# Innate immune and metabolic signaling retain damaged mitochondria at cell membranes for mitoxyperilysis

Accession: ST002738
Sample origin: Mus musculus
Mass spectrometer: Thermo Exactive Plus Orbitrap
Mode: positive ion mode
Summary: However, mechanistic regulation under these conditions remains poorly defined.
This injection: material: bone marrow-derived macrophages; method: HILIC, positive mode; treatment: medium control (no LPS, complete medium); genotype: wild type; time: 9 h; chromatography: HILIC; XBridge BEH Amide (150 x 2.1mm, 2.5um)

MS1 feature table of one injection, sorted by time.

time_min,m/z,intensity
14.42,221.9975,1.0e6
14.42,248.0422,9.9e5
14.42,369.1508,8.8e5
14.42,801.9734,8.0e5
14.42,750.9251,7.8e5
14.42,263.0237,7.7e5
14.42,782.4102,7.5e5
14.42,761.9114,6.7e5
14.42,520.5081,6.4e5
14.42,355.0919,5.6e5
14.42,81.0447,4.8e5
14.42,700.5695,4.6e5
14.42,538.5189,4.0e5
14.42,294.2266,4.0e5
14.42,267.0201,3.3e5
14.42,250.0375,3.3e5
14.42,84.0443,3.3e5
14.42,244.0785,2.9e5
14.42,80.0494,2.8e5
14.42,720.9480,2.8e5
14.42,75.0313,2.7e5
14.42,115.0753,2.6e5
14.42,256.0810,2.3e5
14.42,269.0167,2.3e5
14.42,227.9904,2.3e5
14.46,85.0284,7.3e5
14.46,778.9024,5.0e5
14.46,90.0549,4.3e5
14.46,245.0763,3.2e5
14.46,180.0864,2.9e5
14.46,127.0389,2.9e5
14.46,159.0651,2.8e5
14.46,209.0554,2.4e5
14.50,84.9112,2.0e6
14.50,301.1435,8.5e5
14.50,86.9086,7.3e5
14.50,259.1469,6.1e5
14.50,797.8829,5.3e5
14.50,229.2271,4.4e5
14.50,853.4360,2.5e5
